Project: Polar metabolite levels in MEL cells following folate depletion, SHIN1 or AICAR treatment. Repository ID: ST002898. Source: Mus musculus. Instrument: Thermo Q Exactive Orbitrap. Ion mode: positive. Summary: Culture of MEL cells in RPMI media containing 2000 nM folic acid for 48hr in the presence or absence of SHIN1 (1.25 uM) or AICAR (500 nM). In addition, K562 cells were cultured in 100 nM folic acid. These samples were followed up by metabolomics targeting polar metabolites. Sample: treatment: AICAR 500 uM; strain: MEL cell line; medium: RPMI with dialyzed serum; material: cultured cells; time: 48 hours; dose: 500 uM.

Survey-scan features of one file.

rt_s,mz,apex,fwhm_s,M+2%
120,189.040,1.8e6,9,-
120,288.290,1.6e6,14,-
120,283.202,1.1e6,10,-
120,798.635,9.9e5,36,-
120,105.055,9.7e5,7,-
120,480.345,6.6e5,16,-
120,438.298,6.3e5,12,-
120,480.309,6.0e5,15,-
120,454.293,5.5e5,13,-
120,207.050,4.9e5,6,-
120,113.060,4.9e5,13,-
120,776.643,4.8e5,6,-
120,237.160,4.7e5,7,-
120,266.123,3.9e5,6,-
120,193.159,3.7e5,6,-
120,253.082,2.8e5,4,-
120,509.286,2.6e5,4,-
120,272.222,2.6e5,9,-
120,328.321,2.6e5,6,-
120,797.589,2.6e5,7,-
120,536.372,2.6e5,9,-
121,259.022,7.1e5,7,-
122,161.045,2.0e6,9,-
122,73.029,1.6e6,9,-
122,508.377,1.1e6,18,-
122,217.107,8.8e5,10,-
122,608.386,7.7e5,9,-
122,87.044,7.3e5,9,-
122,648.380,7.3e5,10,-
122,169.086,6.0e5,7,-
122,256.045,5.6e5,7,-
122,652.412,5.5e5,7,-
122,264.071,4.9e5,6,-
122,422.110,4.8e5,12,-
122,257.113,3.9e5,6,-
122,313.212,3.6e5,10,-
122,330.337,6.9e5,18,-
122,330.191,2.9e5,7,-
123,265.155,2.4e6,9,-
123,494.325,2.4e6,14,-
123,251.185,2.0e6,7,-
123,186.076,1.9e6,9,-
123,225.087,1.3e6,12,-
123,337.155,1.1e6,10,-
123,730.573,9.3e5,46,-
123,149.060,9.2e5,9,-
123,510.356,9.0e5,16,-
123,82.956,8.9e5,37,-
123,604.355,8.8e5,9,-
123,196.061,8.6e5,33,-
123,564.359,8.2e5,13,-
123,510.393,7.4e5,19,-
123,482.325,7.0e5,14,-
123,754.573,6.8e5,35,-
123,508.341,5.7e5,14,-
123,466.330,5.6e5,15,-
123,355.165,5.4e5,9,-
123,550.387,5.3e5,14,-
123,521.341,4.6e5,12,-
123,82.954,4.5e5,49,-
123,272.186,4.1e5,9,-
123,327.228,4.0e5,4,-
123,83.067,3.9e5,14,-
123,575.356,3.9e5,12,-
123,364.124,3.8e5,7,-
123,464.284,3.7e5,6,-
123,310.113,3.7e5,12,-
123,171.029,3.6e5,9,-
123,749.584,3.6e5,12,-
123,270.206,3.3e5,7,-
123,261.072,3.1e5,6,-
123,500.305,3.0e5,6,-
123,324.093,3.0e5,7,-
123,305.087,3.0e5,4,-
123,298.056,2.8e5,6,-
123,517.331,2.8e5,12,-
124,275.076,2.5e5,9,-
125,324.228,1.3e6,12,-
125,176.071,1.3e6,7,-
125,319.144,1.2e6,12,-
125,176.092,1.0e6,12,-
125,487.303,9.4e5,13,-
125,560.328,8.9e5,10,-
125,399.250,7.1e5,10,-
125,286.103,5.3e5,6,-
125,241.155,4.7e5,10,-
125,112.039,4.5e5,9,-
125,357.088,4.0e5,4,-
125,509.381,3.6e5,17,-
125,155.107,3.5e5,6,-
125,267.207,2.7e5,10,-
125,273.060,2.7e5,4,-
125,296.098,2.7e5,9,-
125,520.337,9.7e5,16,-
126,217.082,2.3e6,9,-
126,468.309,1.6e6,12,-
126,216.196,1.3e6,9,-
126,181.170,1.0e6,13,-
126,790.622,9.1e5,56,-
126,531.330,7.7e5,16,-
126,320.098,6.1e5,20,-
126,251.076,4.7e5,5,-
126,258.170,4.6e5,9,-
126,269.077,4.5e5,12,-
126,284.088,4.4e5,10,-
126,805.557,4.2e5,6,-
126,213.099,4.2e5,7,-
126,436.109,3.9e5,10,25
126,355.225,3.3e5,14,-
126,297.072,3.2e5,10,-
126,354.094,3.2e5,6,-
126,465.286,2.6e5,12,-
126,476.307,1.2e6,9,-
126,337.140,3.8e5,7,-
128,269.186,2.4e6,9,-
128,144.029,2.0e6,6,-
128,432.281,1.6e6,8,-
128,116.034,1.2e6,9,-
128,223.181,1.0e6,12,-
128,516.302,9.4e5,7,-
128,472.276,9.0e5,6,-
128,242.175,8.9e5,10,-
128,253.191,8.5e5,13,-
128,239.212,8.1e5,9,-
128,330.082,8.0e5,9,-
128,212.067,7.9e5,9,-
128,146.118,7.3e5,7,-
128,282.279,7.2e5,16,-
128,443.277,7.0e5,13,-
128,483.364,7.0e5,13,-
128,318.082,6.6e5,20,-
128,171.149,6.4e5,7,-
128,268.103,6.2e5,13,-
128,760.656,6.2e5,6,-
128,237.170,6.1e5,7,-
128,154.050,5.9e5,11,-
128,267.061,5.6e5,10,-
128,254.065,5.4e5,7,-
128,518.321,5.4e5,13,-
128,343.114,4.8e5,13,-
128,221.165,4.6e5,6,-
128,253.155,4.6e5,15,-
128,357.181,4.3e5,9,-
128,255.170,4.3e5,19,-
128,371.229,4.3e5,10,-
128,488.307,4.2e5,9,-
128,402.103,3.5e5,13,-
128,361.124,3.3e5,7,-
128,271.129,3.2e5,4,-
128,190.108,3.2e5,10,-
128,344.098,3.2e5,11,-
128,270.170,3.2e5,7,-
128,302.305,3.0e5,27,-
128,255.061,2.8e5,4,-
128,285.130,2.8e5,6,-
128,375.104,2.8e5,4,-
128,253.046,2.6e5,6,-
128,343.296,6.0e5,10,-
129,721.593,1.5e6,52,-
129,241.118,1.2e6,10,-
129,182.045,9.0e5,7,-
129,237.061,8.8e5,7,-
129,816.642,6.4e5,29,-
129,183.113,5.5e5,11,-
129,338.159,4.9e5,7,-
129,195.040,4.4e5,7,-
129,347.083,2.6e5,7,-
129,331.108,1.3e6,6,-
129,294.082,1.3e6,7,-
129,408.114,4.7e5,10,-
129,303.123,4.4e5,6,-
130,300.290,2.2e6,17,-
130,321.133,1.9e6,7,-
130,491.104,1.8e6,7,-
130,290.087,1.7e6,10,-
130,229.034,1.6e6,7,-
130,198.040,1.4e6,10,-
130,225.196,1.3e6,11,-
130,153.066,1.2e6,9,-
130,336.129,1.2e6,7,-
130,266.223,8.2e5,10,-
130,452.121,7.9e5,13,-
130,334.114,6.1e5,11,-
130,298.274,6.1e5,17,-
130,206.103,5.9e5,9,-
130,347.108,5.1e5,9,-
130,329.098,4.6e5,14,-
130,362.108,4.0e5,19,-
130,312.071,3.7e5,9,-
130,275.016,3.0e5,4,-
130,311.087,2.9e5,4,-
130,421.109,2.9e5,7,-
130,513.086,2.8e5,6,-
130,473.279,2.6e5,6,-
130,341.098,2.6e5,14,-
130,328.114,2.5e5,19,-
131,388.254,2.0e6,7,-
131,258.134,1.7e6,7,-
131,259.043,1.6e6,6,-
132,508.130,2.1e6,7,-
132,151.050,1.8e6,7,-
132,193.144,1.6e6,7,-
132,88.039,8.3e5,26,-
132,213.124,8.0e5,11,-
132,240.050,7.4e5,7,-
132,285.108,6.8e5,10,-
132,450.322,6.1e5,9,-
132,517.100,5.8e5,6,-
132,649.633,5.4e5,23,-
132,146.045,5.3e5,6,-
132,787.666,5.3e5,6,-
132,266.173,4.9e5,7,-
132,172.133,4.8e5,9,-
132,722.512,4.7e5,6,-
132,428.250,4.7e5,7,-
132,280.238,4.4e5,7,-
132,316.103,3.8e5,6,-
132,442.120,3.0e5,10,-
132,263.077,2.9e5,7,-
132,494.267,2.6e5,11,-
132,410.110,2.5e5,7,-
132,327.201,4.8e5,6,-
132,432.311,4.5e5,11,-
133,281.134,1.7e6,7,-
133,135.102,1.6e6,6,-
133,169.097,1.5e6,9,-
133,256.082,1.5e6,7,-
133,132.066,1.4e6,7,-
133,253.103,1.4e6,9,-
133,226.082,1.3e6,10,-
133,271.093,1.2e6,13,-
133,430.098,1.1e6,7,-
133,731.606,9.3e5,53,-
133,219.064,9.3e5,6,-
133,272.258,8.3e5,11,-
133,274.033,7.9e5,8,-
133,181.061,7.7e5,7,-
133,138.055,5.9e5,6,-
133,271.202,5.4e5,10,-
133,383.130,5.2e5,4,-
133,175.072,5.0e5,6,-
133,252.207,4.8e5,7,-
133,339.140,4.7e5,9,-
133,414.301,4.6e5,9,-
133,365.119,4.5e5,22,-
133,263.124,4.4e5,4,-
133,285.181,4.3e5,6,-
133,338.108,4.1e5,6,-
133,534.127,3.8e5,7,-
133,326.108,3.6e5,4,-
133,280.093,3.4e5,6,-
133,360.093,3.1e5,9,-
133,284.076,2.9e5,4,-
133,406.098,2.9e5,9,-
133,316.285,2.8e5,11,-
133,278.123,2.8e5,10,-
133,287.124,2.8e5,7,-
133,372.092,2.7e5,9,-
133,389.119,2.6e5,10,-
134,285.061,5.0e5,7,-
135,160.061,2.4e6,10,-
135,281.098,2.4e6,7,28
135,114.055,1.9e6,9,-
135,156.066,1.6e6,9,-
135,102.055,1.6e6,14,-
135,239.175,1.5e6,9,-
135,264.072,1.2e6,7,-
135,161.045,1.1e6,22,-
135,241.191,1.1e6,10,-
135,121.040,8.0e5,6,-
135,144.066,7.7e5,11,-
135,226.071,7.2e5,7,-
135,128.034,7.0e5,6,-
135,142.050,5.7e5,29,-
135,70.029,5.5e5,6,-
135,291.071,5.4e5,6,-
135,493.128,5.3e5,6,-
135,313.103,5.2e5,9,-
135,221.170,4.9e5,7,-
135,254.114,4.1e5,10,-
135,291.119,4.0e5,7,-
135,384.223,3.9e5,6,-
135,269.114,3.8e5,6,-
135,534.313,3.8e5,6,-
135,296.134,3.5e5,4,-
135,253.082,3.4e5,7,-
135,340.124,3.3e5,10,-
135,345.130,3.2e5,7,-
135,365.083,3.1e5,6,-
135,282.109,3.1e5,4,-
135,390.104,2.9e5,9,-
135,339.104,2.8e5,4,-
135,377.120,2.7e5,6,-
135,325.103,2.7e5,4,-
135,382.077,2.7e5,4,-
135,283.175,1.5e6,5,-
135,305.098,1.4e6,8,-
135,304.067,8.3e5,7,-
135,304.103,7.1e5,10,-
135,303.082,6.9e5,9,-
135,255.098,6.9e5,8,-
135,440.121,5.0e5,9,-
135,298.104,4.4e5,9,-
135,305.087,4.2e5,7,-
135,423.130,3.4e5,6,-
136,247.093,2.4e6,12,-
136,424.126,2.0e6,5,-
136,242.077,1.9e6,7,-
136,212.056,1.7e6,20,-
136,211.072,1.6e6,22,-
136,267.170,1.6e6,5,-
136,276.071,1.6e6,7,-
136,204.087,1.5e6,14,-
136,287.087,1.5e6,7,-
136,266.124,1.4e6,6,-
136,148.097,1.4e6,6,-
136,165.066,1.4e6,6,-
136,237.160,1.3e6,7,-
136,216.087,1.3e6,23,-
136,319.114,1.3e6,9,-
136,241.082,1.3e6,7,-
136,227.103,1.1e6,10,-
136,118.050,1.1e6,7,-
136,301.103,1.1e6,11,-
136,256.093,9.6e5,10,-
136,225.160,9.5e5,6,-
136,242.102,9.4e5,6,-
136,326.244,8.9e5,7,-
136,272.124,8.5e5,6,-
136,123.055,8.0e5,12,-
136,490.287,7.9e5,4,-
136,205.082,6.9e5,9,-
136,276.108,6.6e5,6,-
136,317.098,6.5e5,14,-
136,139.123,6.2e5,9,-
136,306.118,6.1e5,7,-
136,140.034,6.1e5,14,-
136,296.234,5.7e5,6,-
136,314.098,5.7e5,7,-
136,302.087,5.7e5,20,-
136,254.077,5.7e5,7,-
136,350.108,5.5e5,6,-
136,267.134,5.4e5,4,-
136,270.061,4.9e5,7,-
136,269.150,4.9e5,4,-
136,254.248,4.9e5,4,-
136,285.072,4.5e5,9,-
136,357.093,4.4e5,7,-
136,333.129,4.4e5,7,-
136,470.132,4.2e5,6,-
136,368.119,4.1e5,9,-
136,339.155,4.1e5,6,-
136,286.054,3.9e5,7,-
136,342.130,3.8e5,6,-
136,286.092,3.7e5,16,-
136,380.257,3.6e5,4,-
136,439.125,3.6e5,4,-
136,400.244,3.6e5,4,-
136,346.125,3.5e5,4,-
136,416.083,3.5e5,11,-
136,388.087,3.5e5,4,-
136,330.130,3.5e5,9,-
136,284.124,3.4e5,4,-
136,271.104,3.3e5,3,-
136,528.181,2.0e6,5,-
136,315.119,1.4e6,7,-
136,446.260,9.6e5,5,-
136,300.071,8.2e5,11,-
136,353.117,7.5e5,4,-
136,402.234,6.9e5,4,-
136,318.130,6.6e5,9,-
136,378.103,6.4e5,8,-
136,316.114,3.8e5,7,-
136,429.081,3.7e5,6,-
138,246.061,1.8e6,10,-
138,215.055,1.6e6,10,-
138,197.045,1.5e6,9,-
138,225.051,1.2e6,11,-
138,134.081,1.2e6,12,-
138,217.098,9.7e5,10,-
138,240.098,9.6e5,13,-
138,342.066,7.8e5,8,-
138,271.151,7.2e5,5,-
138,478.118,5.1e5,7,-
138,701.560,4.6e5,14,-
138,261.123,4.5e5,4,-
138,299.087,4.5e5,31,-
138,471.092,4.1e5,3,-
138,352.124,3.5e5,4,-
138,223.081,3.5e5,16,-
138,327.082,3.5e5,6,-
138,448.211,3.5e5,3,-
138,281.077,3.4e5,9,-
138,294.119,3.2e5,4,-
138,349.124,3.2e5,7,-
138,314.087,3.0e5,9,-
139,139.014,2.1e6,12,-
139,273.108,2.1e6,14,-
139,115.039,1.6e6,13,-
139,702.542,1.3e6,60,-
